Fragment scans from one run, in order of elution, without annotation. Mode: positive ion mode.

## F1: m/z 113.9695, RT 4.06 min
90.9477 100
108.9577 22
100.9424 14

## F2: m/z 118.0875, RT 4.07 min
118.0867 100
94.9424 24
76.9334 19
90.9037 7
100.9441 7
112.9532 6
115.9789 6

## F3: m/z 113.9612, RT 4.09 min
113.9635 100
90.9474 74
108.9587 23
100.9432 12
92.0000 3

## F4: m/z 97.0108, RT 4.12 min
87.0046 100
86.0045 18
95.0073 14

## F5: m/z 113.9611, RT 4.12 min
90.9477 100
113.9638 81
100.9426 21
108.9576 19

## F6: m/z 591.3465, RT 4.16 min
278.1898 100
279.1945 21
233.1334 18
218.1090 9
473.7696 5
547.9808 5
537.6477 5
115.9605 4
327.0072 4
262.8676 4
525.1659 4
569.4819 4
330.8056 4
385.7113 4
217.0903 4
333.8702 4
156.9819 4
510.7832 4
204.0916 3
288.9727 3
384.8243 3
478.6797 3
254.8812 3
557.2545 3
118.0765 3
203.0902 3
280.1958 3
503.6916 3

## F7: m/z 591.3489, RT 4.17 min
278.1916 100
279.1959 34
233.1322 19
234.1386 6
217.0959 5
191.0891 4
147.9842 4
193.0958 4
235.1438 3
271.0031 3
219.1112 3
525.3378 3
542.4059 3
218.1120 3

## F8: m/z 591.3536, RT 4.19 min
278.1904 100
279.1947 21
233.1348 15
191.0827 5
584.5889 4
525.3919 3

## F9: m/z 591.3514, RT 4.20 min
278.1911 100
279.1934 20
233.1348 13
191.0846 6
218.1031 6
280.1941 6
133.9651 5
568.0374 3

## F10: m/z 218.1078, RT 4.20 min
218.1105 100
202.0780 29
204.0876 17
160.9742 12
203.0843 12
176.9505 11
115.0033 10
168.1092 10
86.0941 9
148.0872 9
99.0775 9
137.9199 9
114.1264 8
194.9425 8
197.9507 8
134.9195 7
212.9492 7
216.0797 7
171.9455 6
206.9311 6
149.9535 5
152.9651 5
213.9602 5
176.9724 5
134.9574 5

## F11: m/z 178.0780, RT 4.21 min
178.0786 100
152.9660 24
119.0483 18
155.9312 14
153.9375 13
134.9529 12
155.9762 9
141.9534 8
176.0566 8
122.9950 7
130.9676 7
84.9585 6
159.1160 6

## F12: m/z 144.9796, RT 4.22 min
121.9656 100
144.9812 37
131.9614 11

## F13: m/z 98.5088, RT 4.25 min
96.0098 100
87.0038 83
77.9983 11
86.0064 10
93.0074 6
96.1157 5
88.9513 4
87.1177 4
90.0107 3

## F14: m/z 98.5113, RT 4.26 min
96.0098 100
87.0050 98
95.0106 18
88.0042 14
86.0063 12
97.0102 9
96.0770 8
77.9978 8
90.9470 6

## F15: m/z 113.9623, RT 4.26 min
90.9478 100
113.9630 78
108.9577 23
100.9434 12
100.0061 3

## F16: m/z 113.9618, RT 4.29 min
113.9632 100
90.9475 78
108.9581 20
100.9446 14
91.9496 4
100.0078 2

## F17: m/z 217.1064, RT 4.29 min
217.1037 100
151.9358 35
203.0827 15
204.9376 12
189.9719 12
194.9405 10
194.9547 10
168.9957 9
150.9700 9
159.9698 9
169.9494 9
207.0169 8
212.9480 8
192.9533 8
192.9841 8
118.9417 7
133.9205 7
116.0019 7
153.9371 7
208.0596 7
166.9450 6
174.9559 6

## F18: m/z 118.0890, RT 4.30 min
118.0864 100
115.0515 8
96.9943 6
94.9424 5
76.9335 5
76.9505 4

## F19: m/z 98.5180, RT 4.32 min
87.0039 100
96.0088 89
86.0067 15
88.0017 14
88.9110 13
86.9730 8
87.0933 8
78.0002 6

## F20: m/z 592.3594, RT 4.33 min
278.1912 100
279.1933 25
233.1346 13
117.0688 8
133.0888 6
205.1025 4
280.1970 4
155.0829 4
191.0906 4
278.1583 3
355.1892 3
376.0518 3
371.9761 3
484.8279 3
215.0431 3
244.2129 3

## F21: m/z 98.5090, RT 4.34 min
96.0093 100
87.0039 81
92.9493 12
78.9979 12
76.9994 9
88.9537 8

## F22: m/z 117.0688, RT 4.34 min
117.0692 100
94.9429 31
92.9471 12
104.0340 8
76.9259 8
74.9390 7
90.9486 7
93.9477 5
115.0447 5
92.0554 4
111.9562 4

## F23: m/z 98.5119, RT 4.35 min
87.0047 100
96.0091 77
97.0116 24
86.0074 7
90.9486 6
88.9515 5

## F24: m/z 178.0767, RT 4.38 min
178.0780 100
135.9250 12
119.0505 8
114.9637 7
133.9711 7
163.8898 6
152.0637 5
159.0822 5
175.9820 5

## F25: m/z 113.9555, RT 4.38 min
90.9476 100
108.9588 49
100.9431 19

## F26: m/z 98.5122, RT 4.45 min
87.0049 100
96.0095 95
97.0113 23
88.0060 11
86.9404 7
78.0003 6
78.9988 6
90.9486 5

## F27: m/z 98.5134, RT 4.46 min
96.0096 100
87.0042 68
97.0091 26
90.9487 4

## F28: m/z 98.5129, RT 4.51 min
96.0094 100
87.0038 87
97.0077 19
77.9982 8
88.0042 6
95.0124 3

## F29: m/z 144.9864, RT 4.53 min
121.9656 100
131.9614 11
122.9678 4
123.9657 3

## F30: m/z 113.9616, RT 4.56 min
113.9637 100
90.9474 95
108.9577 34
100.9433 23
91.9493 5

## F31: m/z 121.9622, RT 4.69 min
121.9650 100
113.9642 76
99.9502 23
117.9564 19
108.9533 11
112.0173 9
100.9500 7
90.9500 5
111.9712 5

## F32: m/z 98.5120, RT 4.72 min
96.0094 100
87.0047 77
97.0103 13
88.0066 8
90.0051 5
96.9879 5
90.9451 5
86.0125 5

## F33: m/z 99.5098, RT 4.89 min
96.0096 100
87.0046 99
97.0090 53
90.9460 39
78.0004 17
88.0455 12
95.9826 10
88.0035 9
88.9566 6

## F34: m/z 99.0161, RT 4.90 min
87.0044 100
96.0098 90
97.0103 27
88.0051 9
99.0139 5

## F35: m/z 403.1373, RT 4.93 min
378.0009 100
378.9988 77
115.9615 60
367.9979 44
377.0052 38
387.0120 34
113.9646 25
247.9350 21
133.9696 21
357.9830 18
320.9869 18
388.0054 18
117.9582 17
379.8143 17
116.9734 17
376.1187 17
375.1185 16
164.9879 15
359.9946 15
359.0099 14
336.9933 14
358.9449 14
368.9930 14
254.9317 13
358.7334 13
366.9972 12
353.3189 12
229.9499 12

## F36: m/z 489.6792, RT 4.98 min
489.6795 100
342.1188 64
268.0974 50
328.1028 24
334.0969 18
333.1144 18
316.0866 17
298.0762 11
314.0873 9
269.1001 9
184.1124 9
212.1075 9
343.1223 7
388.1072 6
319.0982 5
280.0645 4
286.1085 3
335.1008 3
317.0885 2

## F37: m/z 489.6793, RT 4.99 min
489.6797 100
342.1180 54
268.0971 47
328.1028 19
334.0970 17
316.0869 16
333.1137 15
269.1007 8
184.1118 8
298.0755 8
314.0870 7
212.1075 7
343.1206 6
388.1076 5
319.0988 5
280.0649 4
335.1007 3
286.1075 2
317.0906 2

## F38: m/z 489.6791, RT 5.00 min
489.6794 100
342.1179 53
268.0971 42
328.1022 19
333.1144 16
334.0971 15
316.0871 13
298.0748 9
269.1012 8
314.0869 8
212.1077 7
184.1124 7
343.1210 6
388.1071 5
319.0990 4
280.0663 3
335.1005 3
329.1048 2
317.0905 2
286.1072 2
360.0755 2

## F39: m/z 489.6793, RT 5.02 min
489.6793 100
342.1186 44
268.0965 28
328.1034 18
333.1129 11
334.0992 11
316.0851 10
343.1221 7
314.0873 6
212.1085 5
269.0989 5
184.1114 4
298.0733 4
319.0984 3
388.1087 3
286.1073 3
335.1001 2
280.0663 2
333.3466 1
299.0821 1

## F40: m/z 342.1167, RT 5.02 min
268.0972 100
184.1136 22
269.1014 21
212.1068 14
286.1070 9
327.0813 6
332.0570 5
340.0994 4
326.0497 4
274.0545 3
270.1028 3

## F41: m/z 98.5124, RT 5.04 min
96.0093 100
87.0048 58
97.0078 12
90.9483 12
95.0121 8
87.0883 5
88.0055 5

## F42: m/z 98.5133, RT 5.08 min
87.0053 100
96.0093 81
97.0110 19
88.0063 13
90.9486 7
77.0001 7
85.0042 6
88.9551 4

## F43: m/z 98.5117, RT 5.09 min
87.0041 100
96.0099 95
97.0100 6
77.9986 4
90.9475 3

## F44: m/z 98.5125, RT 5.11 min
87.0045 100
96.0092 95
86.0043 7
90.9471 7
77.9992 7
97.0068 7
95.0143 3
88.9509 3

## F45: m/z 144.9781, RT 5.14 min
121.9659 100
144.9815 31
131.9624 11

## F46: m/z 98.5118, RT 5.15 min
87.0041 100
96.0091 90
86.0059 19
97.0070 10
77.9972 6
77.9342 4

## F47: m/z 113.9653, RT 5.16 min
90.9475 100
113.9635 84
108.9587 28
100.9425 12

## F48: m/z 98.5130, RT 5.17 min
87.0042 100
96.0089 95
77.9992 11
97.0103 10
86.0072 4
95.0126 4

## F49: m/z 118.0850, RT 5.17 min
118.0862 100
94.9442 20
76.9325 15
113.0376 7
110.9864 5

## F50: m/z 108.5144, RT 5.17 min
87.0047 100
96.0110 79
86.0057 36
90.9467 17
105.0129 17
98.0124 13
90.9009 13
99.0757 10

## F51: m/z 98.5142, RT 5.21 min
96.0089 100
87.0046 98
95.0163 13
97.0088 11
77.9999 5

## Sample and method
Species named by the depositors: Homo sapiens
Instrument: maXis
Study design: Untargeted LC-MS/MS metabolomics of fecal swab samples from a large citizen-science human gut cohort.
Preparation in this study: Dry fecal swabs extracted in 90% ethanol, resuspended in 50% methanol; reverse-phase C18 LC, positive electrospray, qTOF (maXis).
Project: AmericanGut3K dataset
Tags: Fecal
